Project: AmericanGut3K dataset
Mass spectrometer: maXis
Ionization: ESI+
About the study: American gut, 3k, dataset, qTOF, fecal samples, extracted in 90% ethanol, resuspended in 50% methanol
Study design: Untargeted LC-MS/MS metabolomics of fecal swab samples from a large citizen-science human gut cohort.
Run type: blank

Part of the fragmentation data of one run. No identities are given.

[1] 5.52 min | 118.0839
117.0706=10 | 118.0856=100

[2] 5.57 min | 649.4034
123.0044=11 | 185.0046=8 | 203.0381=10 | 309.0201=9 | 314.1695=6 | 327.0425=6 | 552.8326=6 | 554.0063=9 | 562.4627=9 | 572.7343=5 | 603.4168=6 | 604.4034=5 | 636.4377=9 | 643.0579=9 | 647.4401=7 | 649.4083=100

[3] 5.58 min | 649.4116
155.0124=15 | 173.0838=7 | 180.9991=6 | 196.1009=8 | 198.1200=6 | 267.1364=6 | 312.0126=6 | 321.2147=7 | 410.9498=5 | 423.0467=9 | 447.9880=7 | 464.1255=7 | 468.9942=6 | 511.0660=7 | 547.3746=6 | 560.7305=5 | 568.3327=8 | 569.2864=5 | 591.3245=6 | 603.4015=18 | 609.0060=10 | 624.9624=7 | 627.3921=6 | 627.5192=10 | 647.4313=5 | 649.4162=100

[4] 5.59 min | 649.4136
87.0428=4 | 234.9764=5 | 292.9439=4 | 337.0918=4 | 373.0022=4 | 437.1451=4 | 496.9095=3 | 504.1418=2 | 508.9824=3 | 545.3591=6 | 559.0187=3 | 575.9258=4 | 588.7255=4 | 592.3867=3 | 593.1581=3 | 603.4102=10 | 610.9907=2 | 641.7104=4 | 646.0538=4 | 647.7504=4 | 649.4175=100

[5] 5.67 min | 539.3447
82.9423=7 | 87.0433=100 | 88.0474=5 | 117.0898=9 | 145.0847=17 | 175.1327=8 | 203.1297=8 | 261.1638=8 | 284.1682=6 | 443.2161=7 | 461.2709=6 | 480.2195=6 | 536.3712=7

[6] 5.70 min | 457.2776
81.0716=5 | 121.1024=3 | 145.0875=3 | 163.0954=4 | 203.0119=7 | 292.9999=3 | 302.9388=3 | 317.1916=3 | 337.2391=2 | 353.2262=3 | 370.8190=3 | 411.2886=5 | 412.2771=3 | 415.2222=4 | 425.5116=3 | 427.0208=4 | 454.2823=5 | 455.1691=3 | 455.5397=4 | 457.2771=100

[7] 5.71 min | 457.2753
135.0858=11 | 195.0990=5 | 216.1847=7 | 245.0832=5 | 247.1697=7 | 256.9094=5 | 301.0946=5 | 313.2639=6 | 323.2719=5 | 342.9777=4 | 353.2187=12 | 354.2366=6 | 358.8936=6 | 401.2632=6 | 421.1763=4 | 425.1595=5 | 434.8060=6 | 436.9393=4 | 457.2791=100

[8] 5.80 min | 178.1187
91.0544=10 | 119.0474=20 | 136.9315=5 | 165.9822=8 | 178.1225=100

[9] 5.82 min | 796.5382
156.9831=100 | 329.1891=62 | 340.9288=75 | 349.1900=56 | 403.1119=56 | 415.0020=78 | 417.9621=62 | 493.2241=59 | 510.0926=69 | 540.8143=53 | 544.9590=56 | 546.0696=50 | 594.2418=81 | 649.1630=69 | 677.0068=72 | 691.0282=53 | 694.9656=59 | 730.9728=56 | 734.9638=81 | 736.8380=62 | 751.0284=75 | 755.7884=75 | 757.0085=50 | 770.0999=50 | 776.9227=87 | 777.2114=62 | 782.1797=78 | 782.7430=53 | 785.3221=56 | 794.0252=50 | 794.1152=56 | 794.6586=50 | 794.9623=62

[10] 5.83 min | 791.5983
117.0932=27 | 118.0943=26 | 184.0806=25 | 189.0105=34 | 233.1651=29 | 291.2198=20 | 311.1563=31 | 319.1972=19 | 331.2173=19 | 366.8475=20 | 367.1263=26 | 475.1965=21 | 483.5619=31 | 563.3813=20 | 592.8411=26 | 695.3003=20 | 721.0334=18 | 733.4904=19 | 735.0351=25 | 749.0037=24 | 749.9879=18 | 773.5661=33 | 774.5853=24 | 789.0478=27 | 791.5931=100

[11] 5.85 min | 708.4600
184.0612=31 | 268.1146=33 | 358.9989=34 | 359.1316=21 | 405.9151=44 | 534.8039=19 | 550.0243=20 | 576.6060=30 | 580.6013=20 | 655.0212=35 | 661.4485=56 | 679.1249=23 | 684.0027=23 | 706.1547=31 | 708.4568=100

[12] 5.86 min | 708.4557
109.0644=56 | 163.0143=48 | 240.9431=32 | 271.1502=38 | 305.1366=35 | 307.2344=30 | 339.2366=52 | 340.8855=40 | 457.2819=37 | 490.0169=30 | 511.0314=32 | 563.0336=27 | 603.4186=35 | 649.0290=25 | 649.5022=38 | 661.4517=70 | 679.1043=32 | 689.0024=38 | 691.2415=29 | 708.4517=100

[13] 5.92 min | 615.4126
87.0436=100 | 117.0950=27 | 203.1284=38 | 227.9485=16 | 247.9355=41 | 248.9119=16 | 266.9227=17 | 269.9348=40 | 278.0160=13 | 290.9242=16 | 294.9350=18 | 314.1946=16 | 361.8737=18 | 365.6924=20 | 395.2608=20 | 403.2255=16 | 441.3246=21 | 445.2054=17 | 492.9725=23 | 516.3156=18 | 527.3618=20 | 549.9752=26 | 573.3553=20 | 579.4692=13 | 582.4356=15 | 583.1600=14 | 599.9054=28 | 615.4139=80

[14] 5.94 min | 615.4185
87.0434=100 | 88.0513=6 | 104.1033=10 | 145.0842=15 | 201.1875=9 | 203.1340=12 | 226.9162=10 | 261.1760=11 | 285.1252=6 | 287.9417=7 | 319.2056=10 | 329.1897=11 | 329.9367=7 | 349.1365=6 | 371.2379=9 | 372.1435=10 | 389.0220=7 | 457.2828=11 | 475.9874=6 | 476.7610=6 | 477.9973=7 | 501.1302=10 | 531.3173=6 | 540.0154=7 | 544.6591=7 | 553.2529=11 | 564.9695=6 | 572.0125=6 | 573.3589=23 | 597.4245=5 | 610.9645=6 | 612.5707=5 | 613.3269=6 | 615.4226=21

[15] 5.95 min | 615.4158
87.0448=100 | 89.0468=13 | 117.0908=10 | 125.0196=8 | 127.0291=15 | 203.1274=41 | 241.9187=8 | 246.9244=10 | 257.1301=14 | 261.1705=12 | 380.8527=12 | 438.8531=9 | 457.2812=16 | 493.8351=10 | 515.3123=19 | 527.3655=8 | 540.2960=9 | 552.7793=9 | 568.0005=10 | 569.2497=8 | 573.0135=8 | 573.3582=21 | 574.3504=8 | 595.2874=14 | 600.2469=14 | 610.8639=15 | 611.0771=11 | 613.3516=8 | 615.4171=29

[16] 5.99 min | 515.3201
180.1156=7 | 195.0514=8 | 264.0280=9 | 273.1444=8 | 324.1989=5 | 362.1109=8 | 367.1883=5 | 369.2303=5 | 374.1395=5 | 401.1562=5 | 447.2349=6 | 447.8130=6 | 459.3772=5 | 469.3224=12 | 471.0695=7 | 471.2043=9 | 472.0288=6 | 473.2939=12 | 477.3055=6 | 515.3224=100

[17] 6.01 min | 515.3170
86.0599=5 | 123.0773=5 | 194.9354=4 | 221.0102=5 | 256.2405=4 | 257.0896=3 | 264.8339=4 | 342.2715=4 | 382.2863=4 | 400.2642=4 | 423.2727=4 | 453.0133=4 | 469.3164=11 | 471.1598=4 | 472.0247=4 | 491.9833=7 | 508.3809=3 | 512.5028=4 | 513.2922=3 | 515.3164=100

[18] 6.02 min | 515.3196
104.1084=6 | 180.1056=8 | 216.1678=6 | 252.7261=6 | 256.2682=5 | 353.1486=7 | 354.2618=8 | 410.2776=4 | 411.2664=5 | 469.3176=10 | 470.3122=8 | 477.1220=4 | 512.4984=14 | 513.2089=5 | 513.2971=4 | 515.3198=100

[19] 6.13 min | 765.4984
123.1106=7 | 210.8971=7 | 250.8764=6 | 256.9170=5 | 263.0180=6 | 269.1170=8 | 331.2016=6 | 397.6835=7 | 435.2372=6 | 478.7765=7 | 613.9810=11 | 623.2543=9 | 639.3639=8 | 663.4519=6 | 714.7859=6 | 719.4857=7 | 719.6389=5 | 763.4714=12 | 765.4978=100

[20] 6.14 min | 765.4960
271.1567=9 | 357.2819=9 | 361.1824=18 | 516.8698=6 | 620.4149=7 | 701.4733=6 | 719.4846=6 | 740.9650=11 | 762.9688=11 | 763.5842=9 | 765.5070=100

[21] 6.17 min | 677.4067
98.9840=7 | 128.0811=4 | 166.9309=8 | 260.0530=7 | 380.2352=6 | 509.7664=4 | 539.7968=4 | 573.3617=6 | 576.6895=5 | 616.9570=5 | 624.4902=5 | 625.1901=6 | 629.2382=4 | 630.0458=5 | 631.2765=6 | 632.4046=5 | 634.8359=6 | 674.4515=4 | 677.4103=100

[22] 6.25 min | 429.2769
153.0026=7 | 155.0138=7 | 155.0700=5 | 272.9435=7 | 331.1513=5 | 353.1512=7 | 383.2841=5 | 386.2350=10 | 393.2096=5 | 427.1158=7 | 427.3045=5 | 429.2823=100

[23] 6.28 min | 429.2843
205.0874=9 | 321.2224=7 | 367.1782=6 | 369.1796=9 | 392.9874=7 | 413.2651=10 | 429.2802=100

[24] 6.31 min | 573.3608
161.1237=6 | 227.2075=5 | 243.2873=9 | 253.1347=7 | 285.2014=6 | 337.1012=6 | 374.8669=5 | 469.3146=4 | 515.3156=6 | 525.5746=4 | 527.3634=17 | 534.8559=5 | 552.8620=7 | 573.3554=100

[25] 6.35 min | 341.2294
83.0854=4 | 205.1342=3 | 274.9149=5 | 299.1478=3 | 303.1628=3 | 325.0291=4 | 339.3034=3 | 341.2303=100

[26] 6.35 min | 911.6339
172.1182=4 | 357.0704=6 | 473.4063=8 | 584.7673=7 | 609.0205=5 | 659.0465=5 | 665.2072=5 | 732.7081=7 | 762.7709=6 | 831.4850=4 | 846.2708=6 | 861.9546=5 | 907.6400=8 | 909.7949=8 | 911.6330=100

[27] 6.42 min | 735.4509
145.0906=3 | 152.9736=4 | 185.1309=4 | 212.1357=7 | 241.1011=5 | 247.0618=4 | 256.2419=3 | 304.9866=4 | 307.1148=3 | 327.2365=3 | 357.1897=3 | 437.1873=3 | 459.2436=4 | 497.2883=3 | 538.4753=4 | 564.4970=4 | 601.8860=4 | 611.1116=4 | 632.5054=5 | 644.4117=3 | 675.1427=3 | 679.0007=3 | 691.4277=2 | 715.5230=4 | 731.4547=5 | 732.2698=2 | 733.4375=2 | 733.5099=3 | 735.4509=100

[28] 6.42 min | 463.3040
181.9987=59 | 250.0965=49 | 266.9951=46 | 374.8513=77 | 383.3317=49 | 404.8258=56 | 419.1273=54 | 461.0839=72 | 461.2487=100

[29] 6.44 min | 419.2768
84.0441=5 | 99.9831=5 | 155.0684=8 | 304.0927=8 | 357.2067=6 | 359.2173=5 | 363.1691=7 | 371.2513=6 | 377.3029=4 | 377.8818=4 | 379.0362=5 | 388.3626=6 | 389.1303=6 | 419.2739=100

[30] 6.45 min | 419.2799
86.0962=12 | 151.0678=8 | 203.0311=8 | 223.1087=6 | 291.9414=6 | 293.1342=7 | 307.1158=8 | 369.1607=9 | 383.2439=6 | 419.2768=100

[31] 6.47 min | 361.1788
87.0463=7 | 121.1006=3 | 133.0319=7 | 158.9738=12 | 161.0459=4 | 184.9005=4 | 195.1214=6 | 200.1773=6 | 246.8983=6 | 248.2430=5 | 263.0814=4 | 319.1442=5 | 341.2603=4 | 361.1802=100

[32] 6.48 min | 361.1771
127.0517=6 | 233.9026=7 | 255.2434=7 | 295.1214=7 | 319.0857=6 | 337.1349=5 | 341.2464=8 | 342.2833=6 | 353.1436=6 | 359.1200=8 | 359.2336=8 | 361.1735=100

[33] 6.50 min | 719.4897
104.1067=8 | 118.9664=7 | 144.0735=9 | 150.0736=10 | 175.1396=5 | 205.0082=10 | 208.9802=10 | 241.8943=7 | 243.2838=7 | 384.2509=12 | 391.1630=7 | 421.0423=7 | 462.6989=6 | 567.1868=6 | 638.1801=8 | 641.1187=8 | 670.3570=7 | 676.9009=6 | 701.3777=7 | 716.5782=6 | 719.4930=100

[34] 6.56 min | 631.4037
225.0443=5 | 239.1289=6 | 426.3149=6 | 480.1868=6 | 485.3136=6 | 547.5993=5 | 585.3912=6 | 586.3879=5 | 590.3711=7 | 613.3054=5 | 631.4058=100

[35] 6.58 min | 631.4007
85.1006=6 | 103.0774=9 | 311.9161=5 | 441.1522=6 | 449.2781=5 | 491.7185=5 | 579.4709=5 | 585.3834=9 | 596.5900=7 | 631.4077=100

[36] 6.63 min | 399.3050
111.0761=7 | 115.9623=8 | 192.9927=6 | 224.9402=9 | 267.1782=5 | 285.9849=5 | 296.3103=7 | 297.9569=5 | 312.3016=7 | 322.1571=8 | 367.0090=8 | 379.0154=5 | 379.3189=9 | 381.9972=6 | 397.3065=6 | 399.3090=100

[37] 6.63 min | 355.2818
75.0248=12 | 267.9312=7 | 287.2334=5 | 295.2697=7 | 313.2945=17 | 315.3069=6 | 331.2705=6 | 331.3046=61 | 332.3040=5 | 349.3099=7 | 353.1263=5 | 353.2817=5 | 355.2804=100

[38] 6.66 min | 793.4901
87.0414=10 | 123.0823=6 | 159.0995=5 | 226.1217=7 | 229.1545=3 | 291.1880=3 | 310.1683=4 | 411.1133=4 | 461.2626=4 | 469.3163=3 | 523.4650=3 | 545.3874=4 | 580.4293=3 | 609.3585=3 | 635.0183=4 | 647.3905=3 | 687.1265=3 | 688.9369=3 | 689.4209=3 | 747.4845=10 | 748.4987=3 | 767.1951=3 | 789.3829=5 | 790.4687=3 | 790.5405=6 | 791.3073=3 | 791.5400=4 | 793.4998=100

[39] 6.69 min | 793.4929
134.0963=3 | 164.9030=3 | 183.0576=2 | 184.0770=4 | 279.0956=2 | 297.2316=3 | 304.1537=2 | 317.1371=2 | 357.1937=3 | 414.7757=1 | 415.9402=3 | 475.2972=3 | 590.3107=2 | 605.5137=2 | 678.3920=2 | 690.4441=1 | 696.0487=2 | 701.4897=4 | 747.4901=3 | 748.4942=5 | 749.4424=2 | 761.4220=2 | 772.8723=2 | 789.3901=1 | 789.5510=2 | 790.4072=2 | 790.5230=4 | 790.5933=6 | 793.4916=100

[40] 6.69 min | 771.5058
87.0442=100 | 99.0757=8 | 101.0944=10 | 106.9657=10 | 145.0853=8 | 187.1072=8 | 203.1274=47 | 205.1320=8 | 233.1754=5 | 261.1671=8 | 273.2132=15 | 283.2651=8 | 312.7793=5 | 435.2900=7 | 437.1932=8 | 541.2628=7 | 769.5042=6
